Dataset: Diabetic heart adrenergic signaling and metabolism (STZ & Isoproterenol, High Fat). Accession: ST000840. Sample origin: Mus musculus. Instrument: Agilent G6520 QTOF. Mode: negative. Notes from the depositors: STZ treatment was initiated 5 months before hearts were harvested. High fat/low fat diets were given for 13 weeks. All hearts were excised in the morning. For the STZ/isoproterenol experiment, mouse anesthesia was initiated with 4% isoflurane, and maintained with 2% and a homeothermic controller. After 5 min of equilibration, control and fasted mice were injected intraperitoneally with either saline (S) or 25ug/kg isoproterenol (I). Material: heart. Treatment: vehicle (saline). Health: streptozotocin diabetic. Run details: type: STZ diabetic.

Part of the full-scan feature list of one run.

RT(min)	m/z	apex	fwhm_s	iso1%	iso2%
30.27	865.555	4.0e3	209	-	-
30.27	805.489	1.0e3	9	-	-
30.27	991.929	9.6e2	66	-	-
30.29	257.915	1.1e3	113	-	-
30.31	834.542	1.0e3	19	-	-
30.31	722.490	8.4e2	78	-	-
30.32	466.115	8.2e2	59	-	-
30.34	233.034	7.8e2	15	-	-
30.36	766.518	1.0e3	39	48	-
30.37	777.505	1.1e3	13	-	-
30.37	247.040	9.8e2	10	-	-
30.37	262.997	8.7e2	71	-	-
30.39	833.562	2.7e3	206	-	-
30.39	820.533	2.4e3	11	-	-
30.39	601.220	8.1e2	84	-	-
30.41	211.072	1.5e3	35	-	-
30.44	770.488	8.5e2	8	43	-
30.44	173.951	7.9e2	91	-	-
30.46	761.460	8.7e2	64	-	-
30.49	897.571	1.7e3	239	-	-
30.49	738.481	1.1e3	9	-	-
30.52	693.952	8.1e2	167	-	-
30.54	805.489	9.1e2	9	-	-
30.54	138.936	8.4e2	66	-	-
30.56	821.534	1.3e3	13	51	-
30.57	802.525	1.4e3	27	-	-
30.57	928.535	9.6e2	97	-	-
30.61	407.144	1.1e3	51	-	-
30.61	853.252	8.5e2	71	-	-
30.62	247.038	9.1e2	10	-	-
30.64	289.048	8.8e2	11	-	-
30.66	817.559	1.1e3	33	-	-
30.66	834.552	1.1e3	33	-	-
30.66	778.504	8.8e2	17	-	-
30.67	780.476	1.5e3	44	-	-
30.67	805.476	9.9e2	10	-	-
30.67	828.534	7.9e2	18	-	-
30.69	863.541	2.4e3	79	-	-
30.69	600.217	1.5e3	243	-	-
30.71	770.499	1.0e3	10	-	-
